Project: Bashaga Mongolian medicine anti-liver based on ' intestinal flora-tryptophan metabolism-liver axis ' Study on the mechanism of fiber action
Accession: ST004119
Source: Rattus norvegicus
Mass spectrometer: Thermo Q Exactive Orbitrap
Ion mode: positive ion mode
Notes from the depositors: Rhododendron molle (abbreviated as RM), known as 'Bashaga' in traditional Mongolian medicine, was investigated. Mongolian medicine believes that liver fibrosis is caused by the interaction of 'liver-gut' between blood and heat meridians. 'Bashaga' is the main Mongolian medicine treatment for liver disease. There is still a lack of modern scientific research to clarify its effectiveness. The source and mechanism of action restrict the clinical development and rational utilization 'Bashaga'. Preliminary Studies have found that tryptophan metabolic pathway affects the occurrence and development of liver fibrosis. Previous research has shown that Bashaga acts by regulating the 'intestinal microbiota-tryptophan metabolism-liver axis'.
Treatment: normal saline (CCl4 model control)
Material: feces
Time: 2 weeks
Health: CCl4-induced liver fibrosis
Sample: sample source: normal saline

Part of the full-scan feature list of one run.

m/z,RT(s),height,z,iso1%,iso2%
123.0492,354,1.3e5,-,-,-
418.3316,356,2.0e6,1,24,-
486.2305,356,5.6e5,-,-,-
427.3545,356,5.4e5,-,-,-
343.2634,356,5.2e5,-,-,-
102.5361,356,4.9e5,-,-,-
289.1799,356,3.4e5,-,-,-
598.3372,356,3.4e5,-,-,-
809.4135,356,3.2e5,1,42,-
487.3418,356,3.1e5,-,-,-
148.1333,356,2.8e5,-,-,-
225.0296,356,2.4e5,-,-,-
118.0866,356,2.2e5,-,-,-
307.2269,356,2.0e5,-,-,-
547.3632,356,2.0e5,-,-,-
331.7086,356,1.5e5,-,-,-
409.3102,356,1.3e5,-,-,-
280.1626,356,1.3e5,-,-,-
407.3021,358,2.1e6,-,-,-
139.0180,358,2.0e6,-,-,-
309.2577,358,1.9e6,-,-,-
616.4268,358,1.8e6,1,28,-
167.0130,358,1.8e6,-,-,-
266.2844,358,1.2e6,-,-,-
414.2155,358,1.2e6,-,-,-
471.3475,358,1.2e6,-,-,-
449.3352,358,9.3e5,-,-,-
528.3172,358,8.2e5,1,49,-
337.2525,358,7.9e5,-,-,-
123.0407,358,7.8e5,-,-,-
449.3492,358,7.2e5,-,-,-
669.4907,358,6.9e5,1,33,-
463.3280,358,6.4e5,-,-,-
438.2618,358,6.2e5,-,-,-
184.0032,358,5.7e5,-,-,-
200.2277,358,5.7e5,-,-,-
645.5674,358,5.6e5,-,-,-
468.3083,358,5.5e5,-,-,-
427.3210,358,5.5e5,-,-,-
573.3176,358,5.2e5,-,-,-
